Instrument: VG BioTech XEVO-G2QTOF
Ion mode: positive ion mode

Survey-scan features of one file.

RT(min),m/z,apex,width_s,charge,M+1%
4.60,127.040,4.7e2,2,-,-
4.60,797.323,4.8e2,0,-,-
4.60,209.156,5.5e2,2,-,-
4.60,197.115,4.9e2,1,-,-
4.61,133.102,8.2e2,3,-,-
4.61,781.343,5.6e2,1,-,-
4.61,797.346,3.5e2,1,-,-
4.61,231.050,5.5e2,2,-,-
4.61,781.319,4.3e2,1,-,-
4.61,388.158,3.6e2,1,-,-
4.62,619.282,4.7e2,1,-,-
4.62,130.967,5.4e2,4,-,-
4.63,209.154,4.1e2,1,-,-
4.63,111.022,4.0e2,1,-,-
4.63,647.136,4.9e2,1,-,-
4.64,189.090,3.7e2,2,-,-
4.64,317.049,3.6e2,1,-,-
4.64,355.116,3.5e2,2,-,-
4.64,161.096,5.1e2,3,1,17
4.65,502.173,4.2e2,3,1,52
4.65,466.092,5.4e2,2,-,-
4.65,179.106,3.6e2,2,-,-
4.65,647.127,6.6e2,2,1,37
4.65,351.110,5.5e2,1,1,16
4.65,186.954,4.9e2,1,-,-
4.65,369.114,4.4e2,1,-,-
4.66,111.019,5.3e2,1,-,-
4.66,467.096,4.4e2,1,-,-
4.66,127.037,4.0e2,1,-,-
4.66,557.178,3.5e2,1,1,58
4.66,369.119,5.9e2,2,1,33
4.66,631.142,4.7e2,1,-,-
4.67,207.139,6.1e2,3,-,-
4.67,559.155,3.7e2,1,-,-
4.67,154.992,4.7e2,5,-,-
4.67,593.189,4.6e2,3,-,-
4.67,592.183,7.3e2,2,-,-
4.67,631.153,3.4e2,0,-,-
4.67,1202.397,3.2e2,3,1,65
4.67,557.168,5.9e2,1,-,-
4.67,127.040,3.3e2,1,-,-
4.68,208.069,6.5e2,1,-,-
4.68,193.074,4.0e2,2,-,-
4.68,148.077,5.8e2,3,-,-
4.68,182.986,5.6e2,2,-,-
4.68,559.145,3.3e2,1,-,-
4.68,647.117,5.4e2,2,-,-
4.68,647.137,6.2e2,2,-,-
4.71,647.126,6.2e2,2,-,-
4.71,186.957,9.4e2,14,-,-
4.72,111.020,5.1e2,3,-,-
4.73,130.965,5.5e2,1,1,14
4.73,205.123,5.4e2,1,-,-
4.73,268.082,3.6e2,1,-,-
4.74,130.968,4.6e2,1,-,-
4.75,169.978,7.1e2,3,-,-
4.75,367.036,3.8e2,2,-,-
4.75,205.122,3.7e2,1,-,-
4.75,367.048,7.4e2,1,-,-
4.75,287.057,5.9e2,2,-,-
4.75,147.044,6.6e2,2,-,-
4.75,165.055,6.1e2,3,-,-
4.76,367.043,5.5e2,1,1,33
4.76,154.991,5.4e2,1,-,-
4.76,351.065,3.6e2,0,-,-
4.76,164.070,5.0e2,3,-,-
4.76,111.018,3.7e2,1,-,-
4.77,647.117,3.7e2,1,-,-
4.77,601.264,3.8e2,2,-,-
4.78,449.106,3.6e2,2,-,-
4.78,575.168,4.6e2,2,-,-
4.79,722.288,3.3e2,2,-,-
4.79,647.124,5.0e2,2,-,-
4.79,225.080,4.0e2,1,-,-
4.79,169.978,7.0e2,5,-,-
4.81,209.154,3.6e2,1,-,-
4.81,112.016,3.6e2,1,-,-
4.81,128.951,4.9e2,3,-,-
4.83,579.398,4.4e2,1,-,-
4.83,647.121,4.2e2,1,-,-
4.84,536.758,4.7e2,1,-,-
4.84,1034.553,5.2e2,1,1,36
4.84,191.144,6.3e2,3,-,-
4.84,112.017,3.4e2,1,-,-
4.84,537.262,3.4e2,3,-,-
4.84,147.052,3.3e2,1,-,-
4.85,209.155,4.4e2,1,-,-
4.85,295.101,5.3e2,1,-,-
4.85,127.039,3.8e2,1,-,-
4.86,580.405,3.6e2,2,-,-
4.86,1035.566,5.3e2,1,-,-
4.86,147.046,4.4e2,1,-,-
4.87,130.966,6.2e2,5,-,-
4.88,575.177,9.3e2,3,-,-
4.88,110.021,4.8e2,1,-,-
4.88,128.949,4.2e2,1,-,-
4.88,279.094,3.9e2,1,-,-
4.89,191.141,4.6e2,1,-,-
4.89,111.020,5.3e2,2,-,-
4.89,203.131,3.3e2,1,-,-
4.89,186.956,7.2e2,1,-,-
4.90,370.117,3.5e2,1,-,-
4.90,578.389,3.6e2,1,-,-
4.90,224.107,3.5e2,1,-,-
4.91,747.310,4.1e2,1,-,-
4.91,127.036,3.3e2,1,-,-
4.91,209.153,4.7e2,0,-,-
4.91,749.337,4.1e2,1,-,-
4.91,130.969,5.1e2,1,-,-
4.91,747.337,4.2e2,1,1,35
4.91,526.218,3.6e2,3,-,-
4.92,209.157,5.8e2,1,-,-
4.92,186.957,7.7e2,1,-,-
4.92,224.107,5.0e2,2,-,-
4.92,575.169,4.1e2,1,-,-
4.92,110.021,4.2e2,2,-,-
4.93,809.331,9.2e2,2,-,-
4.93,191.144,7.6e2,3,-,-
4.93,370.122,6.0e2,1,-,-
4.93,208.066,3.3e2,1,-,-
4.93,240.084,3.9e2,3,-,-
4.94,154.994,3.9e2,1,-,-
4.94,128.949,3.8e2,1,-,-
4.94,809.321,7.1e2,2,-,-
4.94,182.987,5.1e2,1,-,-
4.94,130.065,5.0e2,2,-,-
4.94,317.049,4.3e2,1,-,-
4.95,204.120,7.1e2,1,-,-
4.95,794.327,7.0e2,1,-,-
4.95,207.142,3.5e2,2,-,-
4.95,207.137,3.7e2,1,-,-
4.96,793.345,4.2e2,1,1,47
4.96,110.020,4.2e2,2,-,-
4.96,154.991,5.4e2,1,-,-
4.97,127.041,3.5e2,2,-,-
4.98,207.066,5.8e2,3,-,-
4.99,575.175,5.8e2,2,-,-
4.99,111.020,5.3e2,1,-,-
4.99,169.978,7.7e2,3,-,-
4.99,130.967,5.8e2,6,-,-
4.99,335.064,3.6e2,1,-,-
5.00,128.951,6.2e2,3,-,-
5.00,439.195,5.4e2,1,-,-
5.01,133.101,7.3e2,2,-,-
5.01,169.974,4.8e2,1,-,-
5.01,154.989,4.1e2,2,-,-
5.01,127.039,4.3e2,3,-,-
5.02,169.978,6.7e2,5,-,-
5.02,133.105,4.7e2,1,-,-
5.02,209.154,4.4e2,1,-,-
5.03,174.056,6.7e2,2,-,-
5.03,335.057,4.0e2,1,-,-
5.03,335.063,4.1e2,2,-,-
5.03,317.048,4.3e2,1,-,-
5.04,207.068,4.3e2,2,-,-
5.05,207.065,8.1e2,3,-,-
5.05,154.992,4.8e2,1,-,-
5.05,734.280,4.1e2,1,-,-
5.05,225.149,3.2e2,1,-,-
5.06,737.338,4.0e2,0,-,-
5.06,186.956,9.3e2,5,-,-
5.06,207.140,3.5e2,1,-,-
5.06,155.064,3.3e2,1,-,-
5.07,207.135,4.7e2,1,-,-
5.07,111.021,5.4e2,4,-,-
5.07,573.277,4.1e2,1,-,-
5.07,575.180,3.6e2,0,-,-
5.07,355.117,4.8e2,1,-,-
5.07,735.299,3.6e2,3,-,-
5.07,706.291,3.3e2,1,-,-
5.07,647.131,3.6e2,1,-,-
5.07,128.058,4.0e2,1,-,-
5.07,575.177,3.4e2,1,-,-
5.08,154.990,5.9e2,2,-,-
5.08,734.303,5.2e2,2,-,-
5.08,734.292,5.3e2,1,-,-
5.08,186.959,8.1e2,1,-,-
5.08,182.984,3.6e2,0,-,-
5.09,738.318,5.2e2,0,-,-
5.09,576.277,3.3e2,1,-,-
5.09,574.276,6.2e2,2,-,-
5.09,452.211,3.4e2,1,-,-
5.09,809.320,6.1e2,1,-,-
5.10,512.206,7.2e2,3,-,-
5.10,591.286,4.4e2,2,-,-
5.10,496.208,3.5e2,1,-,-
5.10,617.272,4.1e2,1,-,-
5.10,591.275,3.8e2,1,-,-
5.10,706.303,3.2e2,2,-,-
5.10,602.266,4.5e2,2,1,33
5.10,317.054,3.4e2,1,-,-
5.10,737.300,4.6e2,1,-,-
5.10,513.206,3.6e2,1,-,-
5.10,335.063,3.5e2,1,-,-
5.10,231.050,3.3e2,2,-,-
5.10,635.271,8.6e2,3,1,58
5.10,647.269,3.2e2,4,-,-
5.11,809.337,5.3e2,1,-,-
5.11,617.261,3.6e2,3,1,49
5.11,807.325,4.3e2,1,-,-
